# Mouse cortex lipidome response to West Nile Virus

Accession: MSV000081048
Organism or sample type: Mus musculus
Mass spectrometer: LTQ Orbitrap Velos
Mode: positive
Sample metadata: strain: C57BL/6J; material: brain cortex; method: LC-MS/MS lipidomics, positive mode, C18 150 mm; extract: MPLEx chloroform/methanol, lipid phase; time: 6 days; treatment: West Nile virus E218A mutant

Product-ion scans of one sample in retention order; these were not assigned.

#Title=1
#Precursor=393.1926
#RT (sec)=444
Product m/z    INTENSITY (%)
=============================
375.1498       100
376.1741       42
337.0008       27
240.1086       16
335.2904       14
292.2599       13
309.2014       10
357.1532       9
185.1662       8
310.1221       8
345.1355       6
358.2538       6
361.3313       5
275.1155       5
END

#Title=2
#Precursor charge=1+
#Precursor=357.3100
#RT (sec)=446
Product m/z    INTENSITY (%)
=============================
294.1888       100
312.1816       92
172.0081       24
339.1845       23
276.2366       12
212.1247       8
168.1645       5
239.1950       5
340.1650       4
313.1259       3
245.0556       2
321.3223       2
170.1397       2
277.2559       2
END

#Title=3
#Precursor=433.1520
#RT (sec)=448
Product m/z    INTENSITY (%)
=============================
320.8981       100
377.0457       98
322.8791       47
279.0626       34
415.2072       32
244.9984       12
223.0695       12
215.1544       10
318.8820       9
210.9449       6
261.1844       6
416.2072       6
335.1313       6
208.9197       5
END

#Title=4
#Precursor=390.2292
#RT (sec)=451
Product m/z    INTENSITY (%)
=============================
373.1450       100
307.1014       50
372.1795       12
206.0163       10
187.1433       8
358.1500       8
263.1421       7
185.1473       6
251.1348       3
139.9333       3
249.0474       3
168.1652       3
345.2261       2
331.6972       2
END

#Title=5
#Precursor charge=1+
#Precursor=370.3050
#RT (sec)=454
Product m/z    INTENSITY (%)
=============================
334.2613       100
325.2516       46
352.2889       23
312.2894       23
307.1830       16
294.1666       14
338.3139       11
353.2485       10
328.0570       7
335.4101       7
314.2700       5
220.2075       5
300.2233       4
332.0091       4
END

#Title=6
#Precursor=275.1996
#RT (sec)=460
Product m/z    INTENSITY (%)
=============================
257.1839       100
247.1830       52
177.0943       25
229.1880       20
107.0311       16
135.1267       16
259.2806       15
239.2271       12
151.1393       11
205.1579       9
163.0997       9
161.0155       8
169.1364       8
191.1731       8
END

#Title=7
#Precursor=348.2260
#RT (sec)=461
Product m/z    INTENSITY (%)
=============================
265.1780       100
330.2665       91
201.1461       64
316.1266       44
330.2038       42
END

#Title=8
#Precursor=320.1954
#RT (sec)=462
Product m/z    INTENSITY (%)
=============================
302.1299       100
274.1350       14
234.0869       14
233.0838       5
206.0725       5
207.0759       4
284.1189       4
232.0876       4
260.0836       3
190.1218       3
302.2064       3
237.0861       3
303.2322       3
257.1075       2
END

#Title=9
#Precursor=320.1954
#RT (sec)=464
Product m/z    INTENSITY (%)
=============================
302.0963       100
303.2154       28
274.0714       14
234.1367       11
233.0645       5
166.0943       3
292.2400       3
237.0214       3
224.0204       2
201.0616       2
208.8977       2
195.0634       2
260.0311       2
235.1450       2
END

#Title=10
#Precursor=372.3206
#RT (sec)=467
Product m/z    INTENSITY (%)
=============================
334.2341       100
356.0647       31
111.0438       27
129.0540       27
336.2463       23
250.9997       20
98.9840        19
106.8481       17
286.1611       16
217.1905       14
269.2076       14
311.2578       14
146.8127       13
END

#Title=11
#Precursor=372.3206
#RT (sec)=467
Product m/z    INTENSITY (%)
=============================
327.0007       100
356.0805       23
334.2547       17
354.1768       17
260.2117       16
309.2402       13
314.3369       8
296.3680       8
355.1402       7
328.0004       7
336.2184       7
129.0429       6
259.1179       6
147.0903       4
END

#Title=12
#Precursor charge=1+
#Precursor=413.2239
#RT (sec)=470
Product m/z    INTENSITY (%)
=============================
395.2112       100
220.9833       31
341.2663       8
353.2979       8
368.1805       8
367.0827       8
255.1442       6
381.2758       6
357.2477       6
371.1624       6
237.9965       5
233.1003       5
396.1143       5
355.3096       4
END

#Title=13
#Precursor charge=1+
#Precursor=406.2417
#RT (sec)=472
Product m/z    INTENSITY (%)
=============================
343.1755       100
361.2151       80
389.2085       59
388.1794       47
323.2017       23
276.1696       22
199.0849       7
322.2109       7
265.2750       6
249.1451       5
370.1703       5
360.2178       4
187.1272       4
350.2900       4
END

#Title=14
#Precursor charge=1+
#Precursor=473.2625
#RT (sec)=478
Product m/z    INTENSITY (%)
=============================
455.3083       100
456.4226       30
454.2285       11
428.4016       10
233.1855       8
438.4686       7
414.2916       7
415.1830       7
361.2681       6
223.0741       6
353.0323       6
441.3146       5
437.2339       4
360.1276       4
END

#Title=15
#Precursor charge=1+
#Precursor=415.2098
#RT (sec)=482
Product m/z    INTENSITY (%)
=============================
119.0044       100
295.0534       27
397.2529       12
277.0656       6
126.9473       5
247.0696       5
133.0308       4
398.2502       4
279.1509       3
379.2794       3
91.0987        2
145.0255       2
217.0277       2
259.0679       2
END

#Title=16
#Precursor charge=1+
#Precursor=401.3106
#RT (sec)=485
Product m/z    INTENSITY (%)
=============================
383.2981       100
365.3211       38
384.2415       25
201.0793       12
356.1576       12
369.2739       10
341.0937       9
338.4154       7
279.1309       7
259.2014       7
233.0027       6
251.0420       6
282.0182       6
374.3943       6
END

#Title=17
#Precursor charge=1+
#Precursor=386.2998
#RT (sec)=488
Product m/z    INTENSITY (%)
=============================
369.2619       100
331.2158       75
370.2159       56
351.2638       32
355.3185       25
247.8035       17
383.2880       16
269.2048       16
287.0287       15
207.8561       14
234.2722       13
255.1017       10
327.2794       10
224.2399       10
END

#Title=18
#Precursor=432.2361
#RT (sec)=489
Product m/z    INTENSITY (%)
=============================
432.2406       100
98.9840        34
377.0893       12
244.9973       11
261.1154       10
220.0881       9
247.0992       7
321.0280       6
210.9491       6
216.1225       6
208.9530       6
218.1278       6
217.1251       4
147.1166       4
END

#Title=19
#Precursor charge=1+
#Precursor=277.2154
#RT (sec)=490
Product m/z    INTENSITY (%)
=============================
165.1270       100
151.1115       94
179.1428       80
260.2093       76
95.0490        67
249.2209       66
259.2049       65
137.0958       65
193.1581       60
221.1526       59
121.1009       58
135.1165       54
109.1009       52
95.0853        48
END

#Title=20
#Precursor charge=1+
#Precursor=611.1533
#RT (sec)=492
Product m/z    INTENSITY (%)
=============================
555.0501       100
356.0679       16
355.1359       12
499.0416       3
593.2399       3
555.7962       2
461.1648       2
581.0956       2
372.0895       2
423.2030       2
578.2236       1
221.0256       1
END

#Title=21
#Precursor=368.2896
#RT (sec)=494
Product m/z    INTENSITY (%)
=============================
180.0993       100
194.1145       98
292.2252       52
332.2184       50
350.2296       38
251.0855       17
113.0987       15
97.8865        14
200.8180       14
END

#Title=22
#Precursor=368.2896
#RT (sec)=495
Product m/z    INTENSITY (%)
=============================
350.2276       100
351.2281       30
332.1755       26
305.1996       23
323.2634       23
327.0891       23
309.9850       22
194.1570       16
336.2652       16
180.1508       14
268.1227       12
324.2700       9
308.2206       9
163.0098       7
END

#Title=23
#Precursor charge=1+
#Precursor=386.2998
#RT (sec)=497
Product m/z    INTENSITY (%)
=============================
323.2175       100
368.1346       93
341.2939       58
350.1156       31
351.0868       31
369.2714       22
157.9614       21
297.2404       17
326.0745       15
305.1559       14
256.1956       12
310.0131       11
317.0472       10
272.0481       10
END

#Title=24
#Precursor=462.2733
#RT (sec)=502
Product m/z    INTENSITY (%)
=============================
417.2357       100
416.2410       17
445.2285       12
444.2614       7
399.2282       3
296.0641       2
430.2372       2
119.0822       2
407.1846       1
279.0397       1
120.1295       1
END

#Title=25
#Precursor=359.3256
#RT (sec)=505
Product m/z    INTENSITY (%)
=============================
342.1505       100
314.2545       85
341.1804       81
210.0673       66
296.1616       33
211.1193       20
294.2948       18
327.2407       18
311.2104       13
213.0533       11
207.0292       11
291.1412       10
313.2530       9
240.2923       8
END

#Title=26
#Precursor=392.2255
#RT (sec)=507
Product m/z    INTENSITY (%)
=============================
237.2533       100
222.0690       78
295.2439       59
374.2434       53
184.1253       39
336.9663       31
375.3091       29
361.3124       22
263.1805       18
238.0354       16
265.0423       16
373.2286       15
221.0969       11
334.2373       9
END

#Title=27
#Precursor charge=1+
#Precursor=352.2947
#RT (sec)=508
Product m/z    INTENSITY (%)
=============================
334.1754       100
222.1092       16
194.1146       14
316.1652       13
238.1404       7
234.0872       7
317.1497       6
205.0605       5
224.1256       4
204.0570       4
128.9529       3
293.2083       3
334.2314       2
180.0996       2
END

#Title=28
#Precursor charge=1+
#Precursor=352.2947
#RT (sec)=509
Product m/z    INTENSITY (%)
=============================
334.1840       100
335.1280       13
222.1991       8
238.1374       7
224.9795       5
307.0916       5
191.1896       5
267.1038       4
180.0986       4
270.2116       4
194.2238       4
192.0991       4
289.1269       4
210.1230       3
END

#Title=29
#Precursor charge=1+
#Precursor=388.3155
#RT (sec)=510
Product m/z    INTENSITY (%)
=============================
220.0880       100
237.1953       47
233.0833       42
333.1348       20
371.1879       17
206.0722       14
359.1866       10
293.1390       9
184.1111       8
289.1100       7
154.0409       6
259.0992       5
221.1057       5
154.1215       5
END

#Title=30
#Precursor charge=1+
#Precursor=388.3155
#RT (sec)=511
Product m/z    INTENSITY (%)
=============================
371.1932       100
232.9951       61
297.2575       59
333.0748       55
344.2248       36
279.2125       33
332.2468       22
372.1915       22
357.2017       18
343.1310       11
306.2647       9
263.0821       9
289.0937       8
347.0250       7
END
